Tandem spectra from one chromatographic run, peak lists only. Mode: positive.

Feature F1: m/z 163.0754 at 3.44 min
90.0490/5 | 105.0145/24 | 105.0380/64 | 106.0317/9 | 163.0730/100

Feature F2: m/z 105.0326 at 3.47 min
99.4659/14 | 105.0337/100

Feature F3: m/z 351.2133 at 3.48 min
133.0863/33 | 149.0998/35 | 161.0955/39 | 175.1357/37 | 190.0932/35 | 316.1901/32 | 327.1639/49 | 331.2299/35 | 349.1600/70 | 349.1944/100

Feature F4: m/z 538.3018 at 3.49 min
133.0863/44 | 241.0972/30 | 325.1589/33 | 325.1819/31 | 337.0993/100 | 337.1309/37 | 415.1472/36 | 535.2731/33 | 536.2274/31 | 538.3009/40

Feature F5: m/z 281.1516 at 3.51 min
107.0502/93 | 134.0357/27 | 139.1177/27 | 147.0873/29 | 187.1101/100 | 205.1264/38 | 232.0974/31 | 247.2372/33 | 265.1364/33 | 265.1548/31

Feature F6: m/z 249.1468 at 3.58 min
123.1041/13 | 166.1267/8 | 171.0496/21 | 213.1626/10 | 217.0506/15 | 249.1440/100

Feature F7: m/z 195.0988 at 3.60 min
104.9963/21 | 167.1133/9 | 190.9919/13 | 195.1023/100

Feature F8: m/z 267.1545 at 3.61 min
152.0654/9 | 163.0380/11 | 189.1163/11 | 244.0214/10 | 249.0887/12 | 249.1714/9 | 251.1131/10 | 251.1721/10 | 255.1550/10 | 267.1566/100

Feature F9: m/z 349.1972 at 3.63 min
93.0517/5 | 97.0536/6 | 167.0687/6 | 179.0732/6 | 313.1317/6 | 331.1981/6 | 333.1844/5 | 347.1507/5 | 347.2746/10 | 349.1974/100

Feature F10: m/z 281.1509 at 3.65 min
107.0553/22 | 111.0524/11 | 163.1087/12 | 165.0634/10 | 197.0671/10 | 211.0787/63 | 212.0800/15 | 225.0899/22 | 264.1220/10 | 281.1496/100

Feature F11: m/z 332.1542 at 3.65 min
149.0585/100 | 150.0634/15 | 174.1049/14 | 181.0395/15 | 197.0229/16 | 201.0161/15 | 221.1675/25 | 231.0914/25 | 241.1484/15 | 302.0651/19

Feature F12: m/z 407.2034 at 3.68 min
231.0159/8 | 251.1247/26 | 283.0839/6 | 337.1046/7 | 347.1893/7 | 391.2104/10 | 405.1588/10 | 405.1935/14 | 405.2215/20 | 407.2014/100

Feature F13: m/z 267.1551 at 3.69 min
135.0813/13 | 146.0727/14 | 192.0755/9 | 192.1043/15 | 206.1453/9 | 215.0242/9 | 248.1188/9 | 249.1375/20 | 251.1317/11 | 267.1557/100

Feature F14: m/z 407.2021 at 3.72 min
133.0815/8 | 179.1141/10 | 251.1256/19 | 252.1353/16 | 265.1333/8 | 373.1568/12 | 389.1733/13 | 405.1651/15 | 405.2206/16 | 407.2045/100

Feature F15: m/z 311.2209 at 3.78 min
155.1110/49 | 169.1238/57 | 189.1127/42 | 193.1561/51 | 209.1216/71 | 211.1667/100 | 293.2017/48 | 293.2145/54 | 295.1692/43 | 309.1587/38

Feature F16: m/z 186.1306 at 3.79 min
93.0377/26 | 99.0513/29 | 100.0503/23 | 109.0644/31 | 127.0987/35 | 144.1269/24 | 145.1075/50 | 157.0935/24 | 163.1114/100 | 186.1345/72

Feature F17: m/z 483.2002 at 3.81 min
135.0808/69 | 179.0777/85 | 191.1120/78 | 279.1288/77 | 299.1749/91 | 421.1693/68 | 446.2583/82 | 480.3038/100 | 481.1873/78 | 481.2447/82

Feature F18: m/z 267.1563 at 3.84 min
93.0719/14 | 109.1065/14 | 161.0549/13 | 191.0738/15 | 191.1839/16 | 205.1073/15 | 213.1289/12 | 231.1448/17 | 250.1784/13 | 267.1536/100

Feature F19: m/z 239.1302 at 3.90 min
83.0466/30 | 117.0911/19 | 163.0755/100 | 164.0572/23 | 164.0825/19 | 175.1311/19 | 194.0595/24 | 196.0952/15 | 221.1114/15 | 223.1431/21

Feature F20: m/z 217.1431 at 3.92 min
99.0791/85 | 105.0289/69 | 105.0683/47 | 125.1347/89 | 153.1315/47 | 160.9860/52 | 181.0573/65 | 196.0946/100 | 215.0130/27

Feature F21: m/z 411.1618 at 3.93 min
99.0441/9 | 137.0922/8 | 225.1075/8 | 291.1316/8 | 351.1276/10 | 391.3185/7 | 395.2044/7 | 409.2261/8 | 409.2509/11 | 411.1603/100

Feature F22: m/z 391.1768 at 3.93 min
91.0559/31 | 149.0968/39 | 153.0880/34 | 213.1117/44 | 232.1291/49 | 269.1473/43 | 355.2090/68 | 373.2165/86 | 374.1802/30 | 389.1951/100

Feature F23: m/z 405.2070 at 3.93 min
163.0551/33 | 199.0999/67 | 217.1130/60 | 217.1461/35 | 233.0826/34 | 245.1402/62 | 339.2181/34 | 385.1421/53 | 385.2077/63 | 387.1958/100

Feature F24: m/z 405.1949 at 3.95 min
229.1056/50 | 243.1327/54 | 249.1137/57 | 249.1501/74 | 263.1271/52 | 304.0462/74 | 385.2009/65 | 387.1933/57 | 403.1795/96 | 403.2217/100

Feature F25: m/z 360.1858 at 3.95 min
115.0815/25 | 163.0726/100 | 164.0807/28 | 167.0648/26 | 179.0738/24 | 226.1318/24 | 243.1335/24 | 299.1162/23 | 325.2034/26 | 329.1476/26

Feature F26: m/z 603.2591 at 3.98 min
181.0427/7 | 261.1113/30 | 275.1897/7 | 313.1525/6 | 365.0786/22 | 365.1318/100 | 365.1991/10 | 365.2574/6 | 366.1383/44 | 405.2518/6

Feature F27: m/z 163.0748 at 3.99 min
105.0287/35 | 163.0750/100

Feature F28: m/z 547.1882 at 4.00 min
233.0796/18 | 337.0392/6 | 337.1047/100 | 338.1057/22

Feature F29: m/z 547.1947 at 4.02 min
151.0551/5 | 233.0763/10 | 261.1041/8 | 309.1785/4 | 337.1010/100 | 338.1079/26 | 339.1156/4 | 361.1968/4

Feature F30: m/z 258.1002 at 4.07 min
105.0356/61 | 149.0158/23 | 149.0579/19 | 160.9900/19 | 163.0678/83 | 164.0757/100 | 165.0863/18 | 197.0214/17 | 215.0198/41 | 239.1316/24

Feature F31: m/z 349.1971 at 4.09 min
105.0389/4 | 149.0634/4 | 163.0694/3 | 250.1171/6 | 291.1200/4 | 331.1975/6 | 333.1970/4 | 333.2864/4 | 347.1817/9 | 349.1958/100

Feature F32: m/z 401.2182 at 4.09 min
149.0491/23 | 161.1359/23 | 175.0916/26 | 215.0221/28 | 237.2289/29 | 365.1984/30 | 383.2092/36 | 399.0992/33 | 399.3012/26 | 401.2144/100

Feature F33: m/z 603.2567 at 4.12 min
261.1139/27 | 365.1328/100 | 366.1399/16 | 367.1401/4 | 367.1778/7

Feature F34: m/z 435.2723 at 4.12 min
167.1167/33 | 213.1189/37 | 227.1254/40 | 228.1216/35 | 231.1244/63 | 245.1495/41 | 261.0992/35 | 401.2107/100 | 417.1981/38 | 419.2430/43

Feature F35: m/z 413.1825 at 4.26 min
89.0627/30 | 115.0375/54 | 149.0584/100 | 193.0845/41 | 203.0928/26 | 233.0869/20 | 235.1328/38 | 307.1238/40 | 308.1235/23 | 411.2549/29

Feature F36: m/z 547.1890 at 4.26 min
105.0279/7 | 233.0803/15 | 261.1068/8 | 307.1296/7 | 337.0500/6 | 337.1035/100 | 338.1019/25 | 339.1071/9 | 493.1063/6 | 545.2991/7

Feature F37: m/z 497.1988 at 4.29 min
257.1252/7 | 259.0933/100 | 260.0988/17 | 261.1091/72 | 262.0960/5 | 317.1309/5 | 437.1698/5 | 495.2018/6 | 495.2832/6 | 497.2003/34

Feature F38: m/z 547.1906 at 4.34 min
233.0759/22 | 309.1759/4 | 335.1720/5 | 336.9868/4 | 337.1005/100 | 338.0836/17 | 338.1103/17

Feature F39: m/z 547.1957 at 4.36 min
233.0718/15 | 261.1120/8 | 337.1020/100 | 338.1115/37 | 389.2089/5 | 545.2803/4

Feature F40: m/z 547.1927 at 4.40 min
233.0772/18 | 234.0879/6 | 307.1319/5 | 337.0357/7 | 337.1028/100 | 337.1487/4 | 338.1055/17 | 529.3222/4 | 545.3144/4 | 545.3488/6

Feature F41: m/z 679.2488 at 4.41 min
231.0989/5 | 335.1730/5 | 337.0980/56 | 338.1071/14 | 351.2078/22 | 352.2121/5 | 353.2303/11 | 365.1339/100 | 366.0902/5 | 366.1320/27

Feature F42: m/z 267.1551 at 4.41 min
95.0299/10 | 97.0740/15 | 220.0234/11 | 227.1050/15 | 229.0748/10 | 231.1412/11 | 248.1796/13 | 249.1491/11 | 250.1566/12 | 267.1543/100

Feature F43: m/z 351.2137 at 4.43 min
225.0342/4 | 247.0920/4 | 289.1317/5 | 295.0497/4 | 315.1496/4 | 334.1977/4 | 334.2417/4 | 335.1374/4 | 349.1927/8 | 351.2099/100

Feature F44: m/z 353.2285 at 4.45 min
125.0917/4 | 186.0516/4 | 193.1530/4 | 225.1602/5 | 246.1470/5 | 251.1192/4 | 294.1386/4 | 351.0772/4 | 351.2104/75 | 353.2247/100

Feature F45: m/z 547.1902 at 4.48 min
233.0344/5 | 233.0812/15 | 234.0876/7 | 238.7527/6 | 307.1705/12 | 337.1031/100 | 338.1084/31 | 339.1072/5 | 359.1603/4 | 545.2780/5

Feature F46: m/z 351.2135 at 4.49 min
125.1005/17 | 139.0754/14 | 152.0977/13 | 191.0921/16 | 207.1352/15 | 235.1347/14 | 237.0820/18 | 277.2232/19 | 333.1814/14 | 349.2013/100

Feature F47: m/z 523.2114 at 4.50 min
261.1053/12 | 337.1118/9 | 343.1573/14 | 365.1369/12 | 463.1570/14 | 463.2003/30 | 521.2425/15 | 521.2985/17 | 521.3353/10 | 523.2142/100

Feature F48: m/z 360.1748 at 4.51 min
105.0312/21 | 105.0369/25 | 149.0617/20 | 163.0744/100 | 193.0914/12 | 194.1003/15 | 203.0697/11 | 211.1008/28 | 257.1541/11 | 335.1156/11

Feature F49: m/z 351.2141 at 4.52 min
177.0838/10 | 179.1100/8 | 183.0934/8 | 245.1169/8 | 249.0786/15 | 277.2037/10 | 335.1955/11 | 349.1097/8 | 349.1965/63 | 351.2099/100

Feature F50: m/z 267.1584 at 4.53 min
131.0870/97 | 137.0603/67 | 164.0957/80 | 189.1675/78 | 209.1159/88 | 223.2071/100 | 233.2397/83 | 249.1929/90 | 250.1656/85 | 259.0792/100

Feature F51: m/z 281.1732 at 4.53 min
99.0742/7 | 125.0802/9 | 125.1389/7 | 139.0851/9 | 173.1161/8 | 183.1298/8 | 221.1675/9 | 263.2329/8 | 265.2191/8 | 281.1758/100

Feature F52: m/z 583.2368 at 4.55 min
201.1139/6 | 267.1205/6 | 267.1505/9 | 403.1655/9 | 463.1935/13 | 523.2118/19 | 524.1987/8 | 580.3415/5 | 581.3324/9 | 583.2361/100

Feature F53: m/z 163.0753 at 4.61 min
105.0330/49 | 121.0210/6 | 124.8932/2 | 145.1225/6 | 163.0722/100

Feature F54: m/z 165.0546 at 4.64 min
106.0383/4 | 121.0333/14 | 122.9717/9 | 125.9679/5 | 163.0314/5 | 165.0572/100

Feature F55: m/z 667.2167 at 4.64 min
245.1443/8 | 335.1829/9 | 337.1040/65 | 338.1102/14 | 351.2226/5 | 352.2173/6 | 353.0979/100 | 354.0584/10 | 354.1049/22 | 665.3580/5

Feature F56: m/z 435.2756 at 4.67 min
125.1032/9 | 228.1156/9 | 258.1237/8 | 261.1116/8 | 267.1747/7 | 307.1638/7 | 417.2420/8 | 433.1902/18 | 433.2470/39 | 435.2728/100

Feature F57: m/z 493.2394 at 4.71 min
136.1044/11 | 157.0975/12 | 190.0816/12 | 215.0005/11 | 249.1091/14 | 250.1094/14 | 295.0880/11 | 313.2002/12 | 491.2669/24 | 493.2448/100

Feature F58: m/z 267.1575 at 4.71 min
95.0875/26 | 160.9859/12 | 191.1814/12 | 203.2043/10 | 208.1443/9 | 223.1535/9 | 249.1914/12 | 250.1950/10 | 251.2037/21 | 267.1555/100

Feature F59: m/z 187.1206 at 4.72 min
116.0870/98 | 116.1021/77 | 127.0950/100 | 163.1050/79 | 169.1189/62 | 178.0912/67

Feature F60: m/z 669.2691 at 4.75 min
227.1366/9 | 287.1696/7 | 337.1090/7 | 429.1841/8 | 489.2073/6 | 549.2188/8 | 609.2193/13 | 609.2573/25 | 610.2515/11 | 669.2653/100

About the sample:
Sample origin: Homo sapiens
Mass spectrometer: maXis
Material: skin swab
Clinical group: deceased
Treatment: decomposition of donor body outdoors
Extract: 80% methanol
Method: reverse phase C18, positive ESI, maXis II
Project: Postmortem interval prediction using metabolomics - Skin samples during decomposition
